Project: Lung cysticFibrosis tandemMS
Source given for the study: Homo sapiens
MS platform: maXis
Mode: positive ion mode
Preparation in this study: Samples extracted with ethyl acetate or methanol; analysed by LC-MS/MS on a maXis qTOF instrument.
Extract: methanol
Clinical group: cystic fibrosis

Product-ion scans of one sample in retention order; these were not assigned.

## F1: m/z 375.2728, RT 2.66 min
TOP, above 50% of base peak: 99.0834,115.0761,296.7200,310.7019,332.9295,360.2393 | HIGH, 20-50%: 116.1087,127.0737,137.1001,158.1205,177.9991,222.1220,238.1792,243.1636,268.9318,288.8667,295.1902,296.2157,332.7009,333.1414,337.1750,338.1883,341.3016,348.9669,350.0418,355.0585,357.2023,367.8729

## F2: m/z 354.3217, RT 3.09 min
TOP, above 50% of base peak: 156.1354,222.9205,282.2809,294.2443,314.9139,320.2592,330.8615,337.2862 | HIGH, 20-50%: 106.0723,109.1015,152.1195,153.0730,155.0832,196.1853,234.8292,259.2526,263.1076,263.2270,269.9574,282.2374,292.1323,293.1396,300.2295,303.2537,306.1635,326.9132,338.2759,338.8071

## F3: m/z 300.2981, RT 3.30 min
TOP, above 50% of base peak: 282.2785 | MID, 5-20%: 135.1160,252.2691,283.2808,284.2796 | LOW, below 5%: 95.0854

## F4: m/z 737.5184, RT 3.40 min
TOP, above 50% of base peak: 437.1931 | HIGH, 20-50%: 438.1958 | MID, 5-20%: 184.0714,220.0543,256.1291,293.0611,310.9510,316.9753,322.2717,322.3035,409.8227,413.3988,438.1621,439.2004,471.8734,510.8545,536.8758,545.7257,552.9719,554.3575,563.1279,584.6789,596.8351,645.4013,683.9424,696.1976,712.9002 | LOW, below 5%: 441.2966

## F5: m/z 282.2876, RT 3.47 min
TOP, above 50% of base peak: 266.2837 | HIGH, 20-50%: 245.2250,252.2670 | MID, 5-20%: 120.8629,123.1173,125.9837,135.1134,139.9098,142.1187,149.1309,153.9283,155.0708,181.1585,182.9274,183.1858,186.0511,202.0015,210.0165,218.8962,234.0677,240.0714,247.2511,248.2469,254.9812,263.2206,264.2654,267.3097,280.2728

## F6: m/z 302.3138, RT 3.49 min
TOP, above 50% of base peak: 282.2797 | HIGH, 20-50%: 284.2949 | MID, 5-20%: 252.2680,254.2807,283.2856,285.2993 | LOW, below 5%: 109.1078,300.2891

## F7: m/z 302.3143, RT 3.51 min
TOP, above 50% of base peak: 282.2784,284.2936 | MID, 5-20%: 96.0669,212.2103,247.9114,252.2651,254.2878,266.2863,283.2814,285.2975,285.8921,300.2892 | LOW, below 5%: 100.0083,109.1021,119.0499,197.0862,215.0513,236.9067,236.9649,245.0629,247.2404,253.2746,255.2896,264.2650,265.1800,280.9319,282.2439,286.3077

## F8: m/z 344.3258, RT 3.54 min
TOP, above 50% of base peak: 300.2882 | HIGH, 20-50%: 282.2780 | MID, 5-20%: 105.0726,116.0410,144.9070,168.0893,182.1343,194.1617,197.0974,210.1663,220.2284,224.2233,239.2366,252.2658,256.2596,260.1212,264.2712,271.2859,280.0489,283.2812,283.9410,294.2748,297.1074,301.2869,304.0574,307.1667,325.8347,341.6876

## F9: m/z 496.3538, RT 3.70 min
TOP, above 50% of base peak: 184.0739 | MID, 5-20%: 103.0432,104.1021,124.9991,144.9598,155.8943,156.0459,177.1111,185.0708,283.1505,313.2813,327.2081,329.0027,340.8240,371.2424,377.1287,396.9886,414.0787,437.2095,438.0044,442.7471,452.8424,452.8974,453.1557,463.9938,479.3317,479.3883,480.3689

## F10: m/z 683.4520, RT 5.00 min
TOP, above 50% of base peak: 201.0751,236.0930,245.1003,287.1483,315.1751,392.2028,443.0486,511.1020,544.7643,547.2979,557.7590,563.7845,575.7848,589.3740,617.4529,636.8782,676.2226,680.2276

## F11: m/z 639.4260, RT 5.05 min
TOP, above 50% of base peak: 179.1797,227.8636,264.2706,301.1264,316.8162,325.7129,344.8726,361.1729,375.2090,391.0376,392.7472,417.8036,448.9982,459.7398,497.7780,508.3712,513.0380,558.7086,571.9437,584.8188,588.9017,593.7145,630.6180,635.4433,637.4659

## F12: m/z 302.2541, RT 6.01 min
TOP, above 50% of base peak: 166.1707,237.8785,265.2319,282.2750,284.1724,300.2886 | HIGH, 20-50%: 109.0952,126.9994,146.0685,152.1218,158.9245,169.7960,178.1372,183.0215,217.1072,218.9961,236.8272,242.1070,257.0278,277.8096,282.9062,283.2844,285.0048,293.7461,294.6914,295.3099

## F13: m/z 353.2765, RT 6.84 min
TOP, above 50% of base peak: 338.3393 | HIGH, 20-50%: 129.0524,141.1384,142.9476,158.1880,178.9240,185.0132,198.1854,205.9166,209.1955,226.2118,230.0218,233.2252,303.2948,304.0263,304.0714,315.8860,319.9399,321.3131,324.2745,332.1997,333.1983,334.3068,336.2813,337.2780,339.2722,351.2154,351.7637

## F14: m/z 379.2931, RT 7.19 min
TOP, above 50% of base peak: 213.0285,261.1299,293.1813,301.2714,311.1800,312.2963,348.2726,376.7713,377.2851,377.3160 | HIGH, 20-50%: 117.1496,137.1351,165.9682,187.0565,214.9172,234.0920,282.7357,299.1893,314.0355,314.8821,315.8254,334.2706,339.8369,344.3039,353.1981,362.8535,377.0958,377.1913

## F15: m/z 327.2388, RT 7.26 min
TOP, above 50% of base peak: 169.0995,306.2506,325.2209,325.2410 | HIGH, 20-50%: 117.0721,155.8199,159.0951,167.0387,167.1056,199.1810,221.0235,260.9307,265.2515,267.2674,269.1539,281.9167,283.2845,284.8404,287.0270,288.0931,290.8891,303.0802,303.1667,308.9408,312.8731,325.1207,325.1591,325.2749

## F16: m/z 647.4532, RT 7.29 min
TOP, above 50% of base peak: 343.1933,344.1958 | HIGH, 20-50%: 361.2027 | MID, 5-20%: 191.0722,271.7614,292.1118,301.1126,324.0382,327.2128,332.2114,342.8435,344.7211,345.1948,362.2057,363.2818,493.2740 | LOW, below 5%: 175.1362,214.0722,326.0971,363.1757,365.1642,365.2563,368.2280,404.6879,561.1000,580.9809,595.5482,608.5130

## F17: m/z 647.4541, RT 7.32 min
TOP, above 50% of base peak: 343.1932 | HIGH, 20-50%: 344.1964,361.2061 | MID, 5-20%: 250.0870,264.2608,309.1120,328.2129,345.1908,346.1944,349.2124,362.2088,379.2157,485.8085 | LOW, below 5%: 209.8089,213.0255,219.9894,237.1304,252.2752,288.9818,290.3022,294.1418,327.2093,364.3214,365.2068,581.2397,643.5731,644.9315,645.3673

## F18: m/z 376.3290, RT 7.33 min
TOP, above 50% of base peak: 107.1013,113.9716,146.9918,165.9759,173.1358,175.1178,179.9848,208.0203,222.0362,240.0437,250.0916,266.2796,290.2447,323.8377,341.1549,346.1151,374.3007 | HIGH, 20-50%: 164.9982,186.0321,202.0439,226.0348,232.0358,239.0337,239.9851,277.1469,329.1977,342.1587,343.1951

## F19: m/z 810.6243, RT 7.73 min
TOP, above 50% of base peak: 184.0722 | MID, 5-20%: 146.9836,157.9051,183.8296,185.0771,194.9996,226.9511,231.1332,243.9334,263.9888,285.1925,295.1898,319.7864,325.1990,332.2979,376.3189,381.2907,446.9089,605.5465,627.2391,683.5982,687.9119,733.1790,740.3882,767.2834,804.9039,807.6324,808.5723

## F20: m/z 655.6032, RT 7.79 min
TOP, above 50% of base peak: 339.2862 | HIGH, 20-50%: 340.2886 | MID, 5-20%: 341.2932 | LOW, below 5%: 653.4116

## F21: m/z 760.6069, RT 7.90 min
TOP, above 50% of base peak: 184.0740 | MID, 5-20%: 134.8198,156.9219,183.2126,185.0746,226.9545,239.2428,265.2740,324.9484,339.2943,394.2859,430.9135,445.1701,451.0069,524.8026,526.2073,543.8638,548.2757,552.5137,602.8334,616.3065,621.7414,624.8407,627.0607,627.7134,757.4445,757.5889,758.5565

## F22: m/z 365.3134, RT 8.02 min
TOP, above 50% of base peak: 363.1583 | HIGH, 20-50%: 97.0698,106.9963,136.0770,142.1589,151.1443,151.9060,167.0849,184.0729,185.1701,189.8064,195.0693,207.8710,213.0603,222.1843,226.9484,250.0933,251.0790,251.1546,256.2724,262.9364,307.8629,308.8496,321.0225,343.7870,345.2123,361.0516

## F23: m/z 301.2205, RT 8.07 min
TOP, above 50% of base peak: 258.2511 | HIGH, 20-50%: 240.2401,257.2525,276.2670 | MID, 5-20%: 99.1151,103.0797,110.1034,116.9451,117.0957,126.0998,126.1333,130.0148,137.1328,147.8243,151.1543,153.1297,211.0615,215.7726,219.8952,239.2356,241.2442,258.1263,259.2594,262.8850,275.2490,281.2157,295.1904,299.1997

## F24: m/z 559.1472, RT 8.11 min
TOP, above 50% of base peak: 301.2108 | HIGH, 20-50%: 302.2156 | MID, 5-20%: 223.0629,371.1010,372.1009,373.0950,374.0980 | LOW, below 5%: 281.0504,303.2176

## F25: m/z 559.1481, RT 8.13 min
TOP, above 50% of base peak: 301.2130 | HIGH, 20-50%: 302.2113 | MID, 5-20%: 147.0634,207.0359,225.0427,227.0416,255.1242,283.7738,295.2110,301.0676,313.2006,336.1795,342.0375,348.7556,357.0706,360.6591,371.1006,372.1028,373.1011,374.0986,413.1890,419.2569,435.2404,463.7328,511.4713,515.2758,546.9122,557.2192

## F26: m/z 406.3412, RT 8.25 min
TOP, above 50% of base peak: 360.3242 | HIGH, 20-50%: 140.1828,185.0754,204.0566,213.9965,227.0504,250.0682,293.7939,296.2132,303.1181,313.2074,319.1931,332.2186,349.2087,361.3224,361.3505,363.2135,378.3484,380.0258,382.1580,388.6805,404.6918,404.8359 | MID, 5-20%: 195.1333,262.0662,331.1316,363.8166,371.2232

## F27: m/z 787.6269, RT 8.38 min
TOP, above 50% of base peak: 184.0734 | MID, 5-20%: 173.1213,184.1051,185.0813,249.2478,328.2383,406.3145,577.5192,578.5228,783.5432,783.5822,784.5776,785.5790 | LOW, below 5%: 146.9837,181.2227,186.0810,207.7651,482.2983,601.5399,742.8601,783.3717,785.4586

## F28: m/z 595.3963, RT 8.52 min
TOP, above 50% of base peak: 237.2408,264.2684,265.2709,591.2641 | HIGH, 20-50%: 169.0917,199.0968,256.1802,282.2829,289.2423,296.1996,310.2044,315.2388,316.0270,339.2980,347.0744,347.1670,357.3492,379.1771,405.2485,443.1199,489.0854,490.3578,525.0809,548.2293,549.2733,558.5675,565.1459,579.5624

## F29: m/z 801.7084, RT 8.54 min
TOP, above 50% of base peak: 184.0724 | HIGH, 20-50%: 441.2951 | MID, 5-20%: 124.9963,161.1291,191.1492,216.9226,242.8412,252.0163,274.9586,327.9463,342.3159,378.2827,381.2868,415.7646,442.3140,445.2708,459.2578,461.2659,465.2332,472.3405,621.9399,744.4930,753.4658,756.5872,784.1179,798.5961,798.7760,799.4747

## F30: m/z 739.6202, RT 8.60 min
TOP, above 50% of base peak: 184.0735,381.2966,735.5742 | HIGH, 20-50%: 185.0764,382.3032,736.5807 | MID, 5-20%: 124.9963,130.0011,133.8583,146.9812,157.0415,167.0695,186.0755,226.1429,226.9514,277.2826,383.3051,384.3000,385.2295,479.3229,537.8951,550.4906,734.5659,736.5057,737.3986,737.4604,737.5754,737.6364
